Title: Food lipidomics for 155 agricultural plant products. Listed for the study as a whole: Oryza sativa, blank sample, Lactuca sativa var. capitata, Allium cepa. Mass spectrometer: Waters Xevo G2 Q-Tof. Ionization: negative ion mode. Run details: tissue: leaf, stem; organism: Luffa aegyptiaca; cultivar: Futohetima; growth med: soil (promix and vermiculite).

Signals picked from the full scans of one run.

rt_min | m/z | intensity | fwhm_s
5.65 | 322.7188 | 2.7e2 | 9
5.66 | 884.6581 | 4.5e2 | 13
5.68 | 874.6367 | 4.7e2 | 6
5.68 | 695.4753 | 2.6e2 | 9
5.70 | 826.5414 | 4.8e2 | 5
5.73 | 671.4669 | 4.6e2 | 22
5.73 | 860.4764 | 4.1e2 | 8
5.76 | 885.6685 | 2.0e2 | 16
5.80 | 981.7140 | 6.2e2 | 6
5.80 | 1051.7483 | 4.6e2 | 6
5.80 | 888.6212 | 3.5e2 | 4
5.80 | 959.7249 | 2.5e2 | 5
5.81 | 984.7257 | 4.2e2 | 4
5.81 | 1051.5098 | 2.9e2 | 3
5.81 | 925.5590 | 2.5e2 | 4
5.81 | 130.0430 | 2.0e2 | 5
5.81 | 909.6009 | 2.0e2 | 10
5.84 | 873.6201 | 6.5e2 | 4
5.84 | 693.4583 | 5.1e2 | 2
5.84 | 984.6799 | 2.6e2 | 7
5.84 | 109.0436 | 6.4e2 | 6
5.84 | 918.7268 | 5.4e2 | 2
5.84 | 670.4594 | 4.3e2 | 3
5.84 | 672.4633 | 2.3e2 | 4
5.85 | 922.5863 | 4.2e2 | 1
5.85 | 912.6953 | 2.6e2 | 2
5.85 | 144.8786 | 5.8e2 | 7
5.85 | 869.6391 | 5.3e2 | 9
5.85 | 801.6234 | 4.5e2 | 2
5.85 | 983.7414 | 2.9e2 | 2
5.85 | 912.6443 | 2.6e2 | 2
5.85 | 941.5364 | 2.2e2 | 4
5.85 | 322.7152 | 3.9e2 | 1
5.85 | 715.6344 | 3.3e2 | 1
5.85 | 1082.7542 | 3.0e2 | 2
5.85 | 107.0255 | 2.6e2 | 1
5.85 | 924.5410 | 2.3e2 | 2
5.85 | 130.0396 | 2.0e2 | 2
5.86 | 870.6243 | 5.3e2 | 2
5.86 | 982.7162 | 2.6e2 | 2
5.86 | 1069.7168 | 7.5e2 | 4
5.86 | 195.8130 | 5.2e2 | 3
5.86 | 952.5164 | 3.4e2 | 4
5.86 | 547.4626 | 2.4e2 | 3
5.87 | 698.6374 | 5.4e2 | 2
5.87 | 747.6378 | 4.0e2 | 3
5.87 | 887.6410 | 3.0e2 | 3
5.87 | 1071.7263 | 2.8e2 | 2
5.87 | 814.6370 | 2.5e2 | 3
5.87 | 841.5898 | 2.5e2 | 2
5.87 | 847.6313 | 6.7e2 | 1
5.87 | 844.6397 | 6.0e2 | 5
5.87 | 875.6519 | 4.4e2 | 2
5.87 | 845.6314 | 3.7e2 | 1
5.87 | 691.4301 | 3.3e2 | 3
5.87 | 521.4894 | 2.3e2 | 2
5.88 | 546.4629 | 7.6e2 | 4
5.88 | 730.6513 | 4.8e2 | 2
5.88 | 101.9346 | 2.9e2 | 2
5.88 | 322.7109 | 3.9e2 | 2
5.88 | 699.6285 | 3.0e2 | 2
5.88 | 694.4593 | 2.5e2 | 4
5.88 | 683.6408 | 7.5e2 | 2
5.88 | 199.8064 | 4.6e2 | 2
5.88 | 1071.7149 | 4.5e2 | 2
5.88 | 299.2027 | 4.3e2 | 19
5.88 | 899.6271 | 3.6e2 | 2
5.88 | 144.8830 | 3.4e2 | 2
5.88 | 721.6142 | 2.9e2 | 2
5.88 | 952.5300 | 2.3e2 | 2
5.88 | 219.8465 | 2.3e2 | 4
5.88 | 1002.7679 | 2.1e2 | 4
5.89 | 1096.7252 | 4.9e2 | 4
5.89 | 691.4405 | 4.5e2 | 6
5.89 | 715.6248 | 3.7e2 | 2
5.89 | 849.6300 | 3.6e2 | 2
5.89 | 1081.7459 | 7.0e2 | 4
5.89 | 871.6382 | 6.1e2 | 1
5.89 | 874.6465 | 5.5e2 | 3
5.89 | 1096.7398 | 4.4e2 | 2
5.89 | 121.0389 | 2.9e2 | 3
5.89 | 134.0371 | 2.3e2 | 3
5.90 | 720.6142 | 7.3e2 | 5
5.90 | 874.6358 | 6.4e2 | 4
5.90 | 767.6662 | 5.2e2 | 2
5.90 | 575.5087 | 4.6e2 | 3
5.90 | 688.6043 | 2.2e2 | 3
5.90 | 952.7336 | 2.0e2 | 4
5.90 | 802.5555 | 3.5e2 | 4
5.90 | 801.6236 | 3.4e2 | 3
5.90 | 692.4416 | 3.4e2 | 1
5.90 | 575.5181 | 2.1e2 | 3
5.90 | 766.6695 | 2.6e2 | 3
5.91 | 891.6947 | 2.8e2 | 2
5.91 | 130.0397 | 2.5e2 | 4
5.91 | 547.4755 | 2.3e2 | 6
5.91 | 953.5243 | 2.8e2 | 6
5.91 | 721.6247 | 2.5e2 | 2
5.92 | 912.6708 | 6.8e2 | 8
5.92 | 890.6800 | 6.3e2 | 4
5.92 | 703.5986 | 3.8e2 | 5
5.92 | 724.6494 | 3.1e2 | 4
5.93 | 695.4769 | 2.4e2 | 5
5.94 | 885.6419 | 6.7e2 | 4
5.94 | 781.6099 | 6.4e2 | 6
5.94 | 762.5969 | 6.3e2 | 4
5.94 | 693.4427 | 3.8e2 | 3
5.94 | 852.6954 | 3.0e2 | 5
5.94 | 952.5140 | 2.9e2 | 6
5.94 | 527.4464 | 2.3e2 | 5
5.95 | 780.6110 | 7.7e2 | 5
5.95 | 855.6260 | 6.1e2 | 5
5.95 | 749.6560 | 6.0e2 | 4
5.95 | 748.6662 | 5.3e2 | 3
5.95 | 752.6508 | 3.1e2 | 5
5.95 | 754.6504 | 3.1e2 | 3
5.95 | 142.0433 | 2.5e2 | 3
5.96 | 694.6353 | 7.6e2 | 4
5.96 | 197.8078 | 6.0e2 | 6
5.96 | 823.6173 | 4.5e2 | 6
5.97 | 854.6101 | 6.6e2 | 5
5.97 | 703.6089 | 5.1e2 | 3
5.98 | 602.4687 | 3.4e2 | 3
5.98 | 187.9424 | 2.4e2 | 3
5.98 | 299.2029 | 4.9e2 | 8
5.98 | 873.6502 | 4.4e2 | 3
5.99 | 671.4652 | 7.9e2 | 8
5.99 | 800.5388 | 3.0e2 | 6
5.99 | 1055.7688 | 2.9e2 | 2
5.99 | 990.7334 | 2.5e2 | 4
6.00 | 887.6463 | 4.2e2 | 3
6.00 | 889.6639 | 3.3e2 | 3
6.00 | 898.6870 | 5.8e2 | 3
6.00 | 920.7059 | 5.1e2 | 5
6.00 | 496.4854 | 4.2e2 | 7
6.00 | 938.5460 | 4.1e2 | 5
6.00 | 922.6947 | 3.4e2 | 5
6.00 | 890.6386 | 2.4e2 | 3
6.00 | 845.6539 | 7.0e2 | 4
6.00 | 947.7179 | 5.9e2 | 1
6.00 | 891.6472 | 5.0e2 | 2
6.00 | 1090.7448 | 3.1e2 | 3
6.00 | 107.0259 | 2.8e2 | 3
6.00 | 144.8783 | 2.2e2 | 9
6.01 | 939.5442 | 4.2e2 | 6
6.01 | 951.5372 | 2.7e2 | 6
6.01 | 1081.7333 | 2.6e2 | 3
6.01 | 694.4464 | 2.2e2 | 6
6.01 | 763.5939 | 2.1e2 | 8
6.02 | 846.6466 | 4.6e2 | 3
6.02 | 134.0382 | 3.0e2 | 3
6.02 | 691.4372 | 2.6e2 | 8
6.02 | 978.7471 | 2.1e2 | 5
6.03 | 930.7249 | 7.8e2 | 4
6.03 | 894.6275 | 4.4e2 | 3
6.03 | 948.7138 | 3.4e2 | 5
6.03 | 900.6393 | 2.5e2 | 6
6.03 | 766.6058 | 7.0e2 | 4
6.03 | 860.6739 | 2.4e2 | 6
6.04 | 1053.7624 | 4.1e2 | 10
6.06 | 874.6411 | 6.0e2 | 7
6.06 | 514.4983 | 5.6e2 | 6
6.06 | 517.4709 | 5.2e2 | 6
6.06 | 109.0467 | 5.1e2 | 6
6.06 | 894.6168 | 4.5e2 | 3
6.06 | 927.5554 | 4.1e2 | 6
6.06 | 925.6031 | 3.2e2 | 8
6.06 | 142.8840 | 3.1e2 | 10
6.08 | 983.7219 | 7.0e2 | 6
6.08 | 437.4405 | 7.0e2 | 6
6.08 | 719.4614 | 6.2e2 | 8
6.08 | 913.6538 | 3.0e2 | 8
6.09 | 562.4837 | 3.9e2 | 5
6.09 | 142.0442 | 2.7e2 | 7
6.10 | 622.4726 | 3.2e2 | 6
6.10 | 957.7103 | 2.8e2 | 4
6.10 | 518.4758 | 2.4e2 | 5
6.12 | 766.6313 | 4.9e2 | 5
6.12 | 1081.7574 | 2.7e2 | 6
6.13 | 666.6338 | 3.9e2 | 5
6.13 | 322.7124 | 2.7e2 | 11
6.15 | 106.0425 | 3.8e2 | 7
6.15 | 885.6688 | 3.1e2 | 6
6.16 | 871.6633 | 7.4e2 | 7
6.16 | 695.4587 | 4.7e2 | 8
6.16 | 1066.7397 | 3.3e2 | 3
6.16 | 824.6217 | 2.4e2 | 4
6.18 | 1439.9049 | 4.3e2 | 8
6.18 | 1071.7486 | 2.4e2 | 3
6.19 | 897.6786 | 6.7e2 | 7
6.19 | 938.5584 | 5.2e2 | 5
6.19 | 107.0235 | 2.2e2 | 2
6.19 | 197.8118 | 6.7e2 | 3
6.19 | 900.6664 | 3.7e2 | 5
6.19 | 670.4679 | 2.9e2 | 7
6.19 | 187.9435 | 2.8e2 | 4
6.19 | 756.6683 | 7.5e2 | 6
6.19 | 1029.7508 | 6.8e2 | 2
6.19 | 1440.9115 | 3.6e2 | 6
6.19 | 828.6463 | 2.7e2 | 3
6.20 | 793.6785 | 6.6e2 | 3
6.20 | 299.2052 | 4.2e2 | 2
6.20 | 1042.7594 | 3.3e2 | 3
6.20 | 101.9313 | 3.2e2 | 1
6.20 | 796.6655 | 3.1e2 | 1
6.20 | 199.8005 | 2.9e2 | 4
6.20 | 320.7145 | 2.9e2 | 9
6.20 | 797.6694 | 2.8e2 | 2
6.20 | 747.5094 | 2.7e2 | 4
6.20 | 876.6467 | 2.2e2 | 3
6.21 | 909.6831 | 2.9e2 | 2
6.21 | 898.6939 | 4.4e2 | 2
6.21 | 741.6413 | 4.2e2 | 4
6.21 | 782.6450 | 2.5e2 | 3
6.22 | 1089.7281 | 4.5e2 | 1
6.22 | 827.6207 | 4.2e2 | 2
6.22 | 888.5068 | 2.3e2 | 2
6.22 | 692.4396 | 2.2e2 | 3
6.23 | 911.6785 | 2.6e2 | 3
6.23 | 848.6653 | 2.4e2 | 7
6.23 | 806.6155 | 7.5e2 | 6
6.23 | 859.6528 | 4.7e2 | 1
6.23 | 870.6431 | 3.5e2 | 2
6.23 | 914.6916 | 3.3e2 | 2
6.23 | 888.6723 | 3.0e2 | 1
6.23 | 861.6736 | 2.2e2 | 3
6.23 | 322.7147 | 2.0e2 | 5
6.24 | 144.8806 | 5.9e2 | 4
6.24 | 761.5834 | 5.8e2 | 4
6.24 | 693.4454 | 5.7e2 | 2
6.24 | 792.6869 | 3.4e2 | 2
6.24 | 807.5806 | 2.7e2 | 2
6.24 | 1005.7373 | 4.6e2 | 2
6.24 | 800.5416 | 3.0e2 | 1
6.25 | 671.4577 | 6.5e2 | 2
6.25 | 945.7328 | 5.1e2 | 4
6.25 | 714.6166 | 3.3e2 | 3
6.25 | 124.0518 | 3.1e2 | 3
6.25 | 741.6325 | 2.9e2 | 2
6.25 | 127.0511 | 2.8e2 | 2
6.25 | 587.5093 | 6.7e2 | 3
6.25 | 748.6169 | 5.3e2 | 3
6.25 | 944.7379 | 5.0e2 | 4
6.25 | 1101.7343 | 3.4e2 | 2
6.25 | 299.2010 | 4.8e2 | 4
6.25 | 320.7147 | 3.4e2 | 2
6.25 | 1441.9169 | 3.4e2 | 1
6.25 | 134.0345 | 3.3e2 | 4
6.25 | 937.6128 | 3.2e2 | 3
6.26 | 898.6998 | 6.2e2 | 3
6.26 | 916.6463 | 3.9e2 | 2
6.26 | 912.6682 | 3.0e2 | 2
6.26 | 935.7104 | 3.0e2 | 3
6.26 | 795.6293 | 2.7e2 | 1
6.26 | 1092.7464 | 2.4e2 | 2
6.26 | 130.0397 | 2.1e2 | 5
6.26 | 961.7333 | 5.4e2 | 4
6.27 | 937.5384 | 4.8e2 | 5
6.27 | 953.5478 | 2.9e2 | 3
6.27 | 950.6136 | 4.2e2 | 5
6.27 | 934.7241 | 3.3e2 | 2
6.27 | 142.8830 | 3.0e2 | 4
6.27 | 1440.8923 | 2.7e2 | 2
6.27 | 136.0519 | 2.4e2 | 4
6.28 | 826.6427 | 5.2e2 | 3
6.28 | 934.7106 | 4.5e2 | 4
6.28 | 505.4752 | 3.4e2 | 2
6.28 | 670.4510 | 4.6e2 | 7
6.28 | 122.0351 | 3.5e2 | 2
6.28 | 219.8404 | 2.4e2 | 2
6.29 | 854.6617 | 7.1e2 | 2
6.29 | 920.6384 | 3.0e2 | 1
6.29 | 826.6345 | 4.9e2 | 3
6.29 | 144.8869 | 2.6e2 | 1
6.30 | 914.6841 | 4.5e2 | 7
6.30 | 1439.8992 | 4.0e2 | 2
6.31 | 199.8059 | 5.3e2 | 3
6.31 | 144.9220 | 3.2e2 | 2
6.31 | 699.5010 | 2.3e2 | 5
6.31 | 673.4725 | 2.2e2 | 2
6.31 | 125.0329 | 2.0e2 | 4
6.32 | 897.6730 | 7.7e2 | 6
6.33 | 887.6612 | 4.6e2 | 6
6.33 | 1047.7297 | 3.1e2 | 6
6.33 | 123.0561 | 2.6e2 | 6
6.34 | 1055.7777 | 5.0e2 | 3
6.35 | 148.0543 | 2.7e2 | 8
6.36 | 886.6832 | 4.4e2 | 4
6.36 | 802.5568 | 3.6e2 | 5
6.36 | 926.6082 | 3.4e2 | 3
6.37 | 695.4615 | 4.8e2 | 4
6.37 | 322.7193 | 4.2e2 | 2
6.37 | 710.6758 | 3.0e2 | 2
6.38 | 773.6586 | 6.1e2 | 6
6.38 | 693.4501 | 5.7e2 | 9
6.38 | 320.7143 | 4.2e2 | 5
6.38 | 897.6922 | 6.6e2 | 2
6.38 | 299.2021 | 6.5e2 | 5
6.38 | 726.6739 | 4.6e2 | 3
6.38 | 134.0361 | 3.2e2 | 4
6.38 | 324.7162 | 2.8e2 | 2
6.38 | 885.6791 | 7.2e2 | 6
6.38 | 219.8461 | 3.3e2 | 7
6.38 | 826.6449 | 3.2e2 | 2
6.38 | 1095.7552 | 2.8e2 | 3
6.38 | 101.9325 | 2.3e2 | 5
6.39 | 938.5432 | 5.7e2 | 3
6.39 | 746.6392 | 5.3e2 | 6
6.39 | 695.4674 | 3.8e2 | 2
6.39 | 914.6772 | 3.4e2 | 3
6.39 | 694.4628 | 2.4e2 | 4
6.39 | 150.0705 | 2.2e2 | 3
6.39 | 672.4715 | 3.7e2 | 3
6.39 | 106.0417 | 2.5e2 | 3
6.39 | 146.8801 | 2.4e2 | 4
6.40 | 829.6479 | 6.3e2 | 2
6.40 | 1443.9213 | 6.2e2 | 2
6.40 | 139.0493 | 2.0e2 | 1
6.40 | 136.0532 | 2.0e2 | 3
6.40 | 670.4608 | 6.6e2 | 1
6.40 | 774.6647 | 2.5e2 | 2
6.41 | 1096.7740 | 2.8e2 | 2
6.41 | 121.0411 | 2.3e2 | 3
6.41 | 1055.7603 | 6.0e2 | 3
6.41 | 757.6673 | 5.3e2 | 7
6.41 | 694.4487 | 5.1e2 | 5
6.41 | 1056.7986 | 3.8e2 | 3
6.41 | 201.9593 | 2.7e2 | 1
6.41 | 951.5006 | 2.1e2 | 3
6.41 | 1007.7834 | 3.7e2 | 2
6.41 | 842.5779 | 3.1e2 | 2
6.41 | 827.6271 | 2.0e2 | 2
6.42 | 573.4886 | 4.3e2 | 1
6.42 | 1443.9355 | 3.5e2 | 2
6.42 | 1068.7515 | 2.9e2 | 2
6.42 | 1057.7612 | 3.8e2 | 1
6.42 | 1103.7405 | 3.1e2 | 1
6.42 | 764.6191 | 2.9e2 | 3
6.43 | 730.6332 | 5.5e2 | 2
6.43 | 107.0252 | 3.6e2 | 2
6.43 | 125.0373 | 3.5e2 | 2
6.43 | 768.6827 | 5.5e2 | 3
6.43 | 559.4746 | 4.2e2 | 2
6.43 | 160.8380 | 3.3e2 | 2
6.43 | 144.8835 | 3.0e2 | 4
6.43 | 854.6415 | 2.9e2 | 2
6.44 | 758.6398 | 5.2e2 | 2
6.44 | 1008.7702 | 4.4e2 | 3
6.44 | 1083.7773 | 4.2e2 | 3
6.44 | 900.7011 | 2.2e2 | 3
6.44 | 199.8048 | 5.3e2 | 6
6.44 | 1073.7366 | 2.4e2 | 3
6.44 | 916.6758 | 2.3e2 | 2
6.44 | 1044.7759 | 2.3e2 | 3
6.44 | 769.6797 | 4.6e2 | 2
6.44 | 1073.7554 | 3.8e2 | 3
6.44 | 785.6673 | 3.5e2 | 4
6.44 | 760.6422 | 3.1e2 | 2
6.44 | 148.0487 | 2.9e2 | 1
6.45 | 790.6142 | 4.0e2 | 2
6.45 | 1084.7771 | 2.2e2 | 2
6.45 | 670.4638 | 4.3e2 | 2
6.45 | 142.8827 | 2.7e2 | 6
6.45 | 144.8802 | 2.6e2 | 3
6.45 | 899.6986 | 2.3e2 | 3
6.45 | 754.4340 | 2.2e2 | 3
6.46 | 937.5302 | 5.5e2 | 7
6.46 | 740.6682 | 5.0e2 | 5
6.46 | 139.0103 | 2.0e2 | 1
6.46 | 730.6280 | 5.7e2 | 2
6.46 | 670.4539 | 4.7e2 | 2
6.46 | 123.0559 | 2.5e2 | 8
6.46 | 1069.7541 | 2.1e2 | 2
6.46 | 938.5324 | 5.3e2 | 7
6.46 | 828.6367 | 3.3e2 | 3
6.46 | 221.8437 | 2.5e2 | 3
6.47 | 951.5139 | 3.9e2 | 4
6.47 | 777.6780 | 2.3e2 | 2
6.47 | 107.0250 | 2.3e2 | 2
6.47 | 768.6713 | 7.3e2 | 3
6.47 | 695.4704 | 4.8e2 | 3
6.48 | 221.8472 | 2.4e2 | 1
6.48 | 672.4626 | 2.4e2 | 3
6.49 | 868.6023 | 3.2e2 | 2
6.49 | 136.0489 | 2.8e2 | 2
6.50 | 691.4316 | 6.4e2 | 2
6.50 | 148.0536 | 2.5e2 | 4
6.50 | 187.9414 | 2.3e2 | 3
6.50 | 137.0336 | 2.1e2 | 3
6.50 | 670.4478 | 5.6e2 | 1
6.50 | 1032.7836 | 2.5e2 | 3
6.51 | 938.5469 | 3.3e2 | 7
6.51 | 299.2002 | 3.0e2 | 2
6.51 | 937.5246 | 5.7e2 | 2
6.52 | 1443.9136 | 5.1e2 | 1
6.52 | 955.5939 | 3.0e2 | 2
6.52 | 875.6456 | 6.7e2 | 3
6.52 | 868.6175 | 3.0e2 | 4
6.52 | 853.6368 | 2.5e2 | 1
6.53 | 219.8453 | 3.7e2 | 4
